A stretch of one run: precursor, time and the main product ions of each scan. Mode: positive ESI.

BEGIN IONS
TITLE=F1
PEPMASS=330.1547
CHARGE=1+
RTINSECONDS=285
207.1010 100
268.3129 28
313.2686 19
186.1414 19
312.3163 18
269.2278 9
258.0396 7
302.7267 5
298.0224 5
145.1572 5
272.1740 5
289.1142 4
253.0343 4
267.2386 4
245.0094 4
314.2537 4
271.1397 4
252.0165 3
213.0456 3
177.1182 3
295.0768 3
259.1235 3
231.2320 2
123.0963 2
208.2091 2
285.7196 2
255.1670 2
303.8074 2
END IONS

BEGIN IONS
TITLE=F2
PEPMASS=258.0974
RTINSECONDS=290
241.1963 100
240.1734 95
186.1066 38
198.2143 29
200.2478 24
201.1301 21
169.1763 17
217.1124 16
146.0133 10
196.1935 9
216.1011 9
195.1754 9
198.9676 9
170.9969 8
111.9464 8
181.9497 8
229.2827 7
138.1152 5
166.0934 4
70.0887 3
129.0517 3
104.0755 3
151.0716 3
127.0899 3
95.0096 3
98.0353 2
223.1135 2
END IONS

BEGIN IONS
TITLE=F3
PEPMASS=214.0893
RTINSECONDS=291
197.1703 100
186.0128 30
158.1249 29
178.8628 24
156.1602 23
88.1094 17
123.1669 12
89.0240 7
157.0675 7
139.0847 7
141.9979 5
116.0926 5
155.0236 5
106.0968 4
114.0195 3
137.0514 3
170.8696 2
END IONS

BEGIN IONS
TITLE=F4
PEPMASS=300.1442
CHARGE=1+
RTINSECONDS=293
281.9785 100
283.0062 72
240.8757 25
259.0393 16
284.0804 13
209.2141 13
210.1041 10
243.0757 9
225.1597 9
222.9890 8
106.0500 7
256.0118 7
147.0955 7
215.2285 6
232.0286 5
212.1040 5
236.1246 5
242.0606 5
163.1339 4
268.0731 4
235.1699 4
159.1996 4
258.0502 4
84.9927 3
164.0018 3
254.2076 3
110.9691 2
139.9198 2
END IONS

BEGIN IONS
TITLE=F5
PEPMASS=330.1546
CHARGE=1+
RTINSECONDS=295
207.0333 100
268.1454 43
186.0132 22
330.1512 22
313.1344 13
269.2244 11
145.0968 6
165.0694 6
244.9135 5
217.2299 5
270.1281 5
258.1132 4
253.0251 4
270.9762 4
272.1525 3
294.0011 3
254.0480 3
130.0661 3
295.0234 3
197.0372 3
138.8680 3
320.9789 3
200.9808 2
213.1308 2
187.1099 2
311.2890 2
255.0930 2
157.1534 2
END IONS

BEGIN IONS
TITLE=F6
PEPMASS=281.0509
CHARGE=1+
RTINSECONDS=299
263.1621 100
207.0378 49
206.1467 23
151.1106 14
239.2054 14
221.2301 11
193.0819 10
245.1830 10
149.1008 9
267.0328 9
262.2005 8
253.1563 7
165.1412 6
109.0677 5
209.0856 5
81.0925 5
263.9585 5
169.1002 4
157.1997 4
196.8414 4
155.1581 3
258.7715 3
268.1776 3
164.0995 3
123.1063 3
101.0152 2
95.1291 2
97.0869 2
END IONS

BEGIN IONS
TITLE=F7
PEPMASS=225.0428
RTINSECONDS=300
209.0290 100
211.0082 18
166.9584 5
202.0135 5
165.0540 4
184.0030 4
125.0710 4
164.9300 4
184.9627 3
212.0082 3
105.0331 3
124.0871 2
208.0324 2
167.0815 2
197.0965 1
123.8442 1
142.8684 1
END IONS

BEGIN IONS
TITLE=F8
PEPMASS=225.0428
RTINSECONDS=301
209.0590 100
211.0820 24
207.1451 14
165.0737 6
209.9404 4
189.2033 4
123.1158 4
183.1289 4
184.0598 4
169.1281 3
124.1198 3
166.1302 3
179.0310 2
167.0580 2
151.1328 1
137.0792 1
END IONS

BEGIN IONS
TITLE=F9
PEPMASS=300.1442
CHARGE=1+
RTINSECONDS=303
283.1231 100
284.0148 74
282.0561 53
262.9347 22
247.2079 14
242.0691 13
272.0422 13
259.0756 10
175.0046 10
169.0309 8
106.0572 8
239.9073 7
194.1024 6
143.1389 6
185.0287 5
222.1296 5
95.9880 5
269.0887 4
266.2466 4
196.0366 4
180.8257 4
265.1765 4
165.0299 4
121.0449 4
268.3092 4
254.1890 3
259.9423 3
237.0397 3
END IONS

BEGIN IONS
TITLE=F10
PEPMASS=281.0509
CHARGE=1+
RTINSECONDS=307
263.1413 100
207.0401 52
281.0477 34
206.1081 26
245.2066 25
221.2726 17
151.0219 11
235.0976 10
223.2685 8
267.0294 7
149.1446 7
205.1029 7
190.1299 6
150.0261 6
165.1925 5
153.0037 5
179.1891 5
163.1344 5
222.2031 4
253.0645 4
237.1027 3
137.0283 3
193.1313 3
178.1485 3
99.0271 3
123.0589 3
265.0514 3
203.1787 2
END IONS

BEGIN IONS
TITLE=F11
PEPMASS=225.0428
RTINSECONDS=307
209.0289 100
211.0079 21
125.0710 4
212.0088 4
202.0122 3
184.0029 3
165.0552 3
166.9585 2
207.1028 2
131.1529 2
90.9856 2
156.0972 2
220.7603 2
102.9935 2
203.9704 2
END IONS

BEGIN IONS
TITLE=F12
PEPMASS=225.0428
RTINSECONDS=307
208.9389 100
210.9755 19
207.1085 17
179.1572 5
165.1370 3
167.0549 3
122.9532 2
189.1631 2
139.0509 2
181.1836 2
96.9850 1
210.0049 1
197.2072 1
95.0480 1
184.0202 1
101.0574 1
193.1284 1
178.1136 1
END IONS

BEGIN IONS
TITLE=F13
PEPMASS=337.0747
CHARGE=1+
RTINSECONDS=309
319.2046 100
301.1869 32
277.2286 17
291.2808 14
241.1105 13
249.0765 13
235.1006 12
283.2178 12
278.1461 12
149.1244 12
191.1507 11
275.1402 11
138.9630 10
164.9183 10
279.1110 10
223.1615 8
318.3242 7
111.1041 7
127.0035 7
294.9281 6
309.0472 6
181.1048 5
213.8869 5
169.0592 5
280.1129 5
295.7188 5
263.0316 4
121.1285 4
END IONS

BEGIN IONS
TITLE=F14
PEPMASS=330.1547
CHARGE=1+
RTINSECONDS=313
207.1216 100
268.1942 71
312.3013 30
313.1906 30
269.1992 29
186.0636 27
272.1569 13
145.0809 13
270.0591 12
302.7076 9
256.2199 6
109.0772 5
220.1232 5
258.1259 5
271.2621 5
298.1334 5
165.1024 4
163.9279 4
249.3081 4
314.0790 3
251.0805 3
200.8535 3
187.2052 3
283.1506 3
240.2054 3
73.0120 3
246.2528 3
243.2654 3
END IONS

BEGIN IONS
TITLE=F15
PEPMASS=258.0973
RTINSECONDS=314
240.1386 100
241.1523 59
198.9278 33
138.9861 17
230.2811 11
222.1060 10
106.0080 9
168.0887 9
172.0010 9
223.2465 9
212.1504 9
198.0804 8
176.1078 7
110.9869 6
201.0873 5
199.9837 4
216.9734 4
186.0947 4
99.0677 3
122.1088 3
97.9972 3
197.1580 3
196.2133 3
128.9840 2
214.0672 2
118.0516 2
238.2314 2
151.0425 2
END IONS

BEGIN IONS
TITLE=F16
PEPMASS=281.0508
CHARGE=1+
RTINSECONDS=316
263.1713 100
206.9937 52
267.0615 15
245.2172 15
206.0323 14
135.0431 14
204.8219 13
123.1197 10
265.1220 10
155.1349 8
209.1001 7
149.8119 6
235.2090 6
203.1235 6
81.1033 5
179.1155 5
223.1026 4
111.0120 4
156.9487 3
143.9254 3
192.1001 3
113.1314 2
199.1037 2
211.0625 2
269.1794 2
161.1926 1
193.1113 1
183.1273 1
END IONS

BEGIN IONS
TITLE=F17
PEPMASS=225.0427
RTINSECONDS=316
209.0288 100
211.0079 22
190.9937 4
174.1012 2
END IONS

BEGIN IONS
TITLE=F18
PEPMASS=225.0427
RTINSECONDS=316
208.9890 100
210.9446 13
207.2009 6
179.1660 2
209.9594 1
111.8437 1
END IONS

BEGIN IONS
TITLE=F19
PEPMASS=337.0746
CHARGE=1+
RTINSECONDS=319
319.2975 100
277.1779 43
279.0065 14
318.1989 10
193.1002 10
191.2371 8
123.1237 7
195.1945 7
320.3690 7
213.1109 6
113.0397 6
183.2171 6
109.1128 6
266.2057 5
227.2179 5
281.1337 5
248.1847 5
235.2656 5
153.0144 4
259.3233 4
233.2685 4
179.1588 3
302.1186 3
214.2164 3
267.0628 3
140.0873 3
247.3092 3
296.1707 3
END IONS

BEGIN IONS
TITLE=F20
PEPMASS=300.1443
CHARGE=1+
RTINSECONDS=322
283.2011 100
284.1520 60
282.1849 44
264.3244 14
291.7728 11
228.1178 10
240.8899 9
139.8900 9
285.1051 8
152.1512 8
177.0979 8
217.2714 7
102.0498 7
198.1863 7
148.9341 6
173.2052 5
215.0230 5
244.2360 5
223.2004 5
273.9821 5
188.1646 4
265.1981 4
151.1896 4
137.1186 3
128.1242 3
136.0581 3
245.1642 3
93.0272 2
END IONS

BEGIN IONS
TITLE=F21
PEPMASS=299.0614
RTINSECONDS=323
283.0112 100
281.2844 40
253.1806 15
198.9943 13
280.3469 13
257.2069 7
263.3199 7
211.1628 6
271.2976 5
267.3322 4
201.1005 4
239.1696 3
123.1082 3
185.2336 3
165.0781 2
175.1012 2
99.0790 2
111.0632 2
270.2716 2
275.9129 2
148.9355 2
159.0865 2
225.9103 2
151.1650 2
171.0867 2
178.9739 2
81.0823 2
181.1683 2
END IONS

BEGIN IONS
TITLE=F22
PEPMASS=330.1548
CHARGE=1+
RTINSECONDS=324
207.0520 100
268.1871 36
186.0363 30
269.1500 19
312.1629 18
313.0889 15
271.1836 8
257.9882 6
145.0057 4
186.9737 4
295.0614 4
272.0999 4
302.8382 4
285.3311 3
289.1918 3
124.0843 3
136.9022 3
298.1854 3
297.2244 3
165.0348 3
138.1638 3
253.1241 3
238.2760 2
168.9302 2
250.8709 2
213.1355 2
311.0659 2
315.1422 2
END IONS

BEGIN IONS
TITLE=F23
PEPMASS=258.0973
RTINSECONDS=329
241.2116 100
240.2874 81
168.0884 22
173.1483 22
214.7915 21
185.0931 18
164.2071 16
199.2559 15
198.1896 15
216.1904 15
194.0917 11
230.1430 10
171.9156 8
239.1248 8
126.1032 7
182.1102 7
171.1103 6
201.0587 6
170.2073 6
217.0845 6
229.1156 5
159.0261 5
180.8508 5
208.0346 5
165.9322 5
212.1835 4
141.8515 4
184.0347 4
END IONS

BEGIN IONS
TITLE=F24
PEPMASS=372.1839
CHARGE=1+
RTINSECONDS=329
372.1831 100
186.0583 2
330.8462 1
329.8384 1
304.0441 1
187.1514 1
END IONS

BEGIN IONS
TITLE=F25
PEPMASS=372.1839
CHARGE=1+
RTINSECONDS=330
355.2108 100
354.1775 46
313.0004 41
314.1425 39
336.1703 38
329.8376 35
356.0385 29
259.2535 28
209.0919 24
312.2419 23
186.0846 22
303.9291 21
269.2726 19
356.9566 18
268.1608 17
149.1472 17
249.1166 16
328.1075 14
287.1745 14
353.2980 14
310.9886 14
289.2220 14
260.3187 14
255.1117 13
283.3143 11
239.9549 11
206.1541 10
110.9647 9
END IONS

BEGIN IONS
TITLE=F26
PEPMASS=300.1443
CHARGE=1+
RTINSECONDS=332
283.2145 100
282.3501 60
265.2842 36
225.2597 34
241.0854 32
212.1913 30
256.8011 18
240.1726 13
215.2570 12
181.1995 12
258.8672 10
243.1865 10
125.0205 10
142.1048 9
258.2067 8
123.0148 7
109.0662 7
184.9561 7
210.1407 6
186.1117 6
232.2776 6
155.0369 5
166.1565 5
284.1875 4
255.2589 4
292.1418 3
168.2070 3
172.1860 3
END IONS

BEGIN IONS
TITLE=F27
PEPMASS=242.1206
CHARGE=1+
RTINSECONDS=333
224.1603 100
181.9783 51
225.1583 42
206.2345 38
200.1384 17
223.1907 16
164.9659 16
196.2146 15
123.0148 15
97.9821 14
142.0924 13
81.1087 11
184.1667 10
197.2439 9
197.9683 9
200.9433 8
116.1320 7
139.0350 7
170.2173 6
124.1326 6
164.0989 6
152.9483 6
188.1001 6
171.1968 6
122.1410 6
169.0971 5
213.9352 5
154.0960 4
END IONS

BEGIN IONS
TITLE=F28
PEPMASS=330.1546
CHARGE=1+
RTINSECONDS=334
207.0713 100
268.2495 45
186.1371 23
269.3365 20
330.1535 19
313.1761 17
145.1384 12
312.3197 11
272.1530 10
258.1484 8
270.0632 6
302.7667 5
213.1683 5
294.3052 4
252.9955 4
187.1030 3
289.0458 3
254.0747 3
311.1579 3
166.0940 3
286.0438 3
267.1482 3
99.1036 3
188.1310 2
315.0251 2
165.1260 2
256.1796 2
255.1902 2
END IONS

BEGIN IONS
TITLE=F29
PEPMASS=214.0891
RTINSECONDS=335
197.1515 100
123.0249 33
179.2227 20
186.0838 17
117.9969 15
114.0927 14
171.1587 14
161.0916 7
135.9533 5
95.0338 5
138.9730 3
END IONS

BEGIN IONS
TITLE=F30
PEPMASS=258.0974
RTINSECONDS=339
241.1134 100
240.1334 40
182.9526 16
211.9325 11
168.1216 10
95.1176 9
230.2249 9
223.2640 7
184.8807 7
198.2226 6
82.1106 6
175.0745 5
211.1585 5
184.1517 5
200.2257 4
185.8529 4
177.1685 4
152.9810 3
170.1347 3
99.0022 3
164.1777 3
195.1764 2
170.8802 2
113.1520 2
123.9926 2
128.9777 2
121.0790 2
202.2015 2
END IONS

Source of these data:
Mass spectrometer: LTQ Velos ETD
Method: LC-MS/MS lipidomics positive mode
Run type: blank
Dataset: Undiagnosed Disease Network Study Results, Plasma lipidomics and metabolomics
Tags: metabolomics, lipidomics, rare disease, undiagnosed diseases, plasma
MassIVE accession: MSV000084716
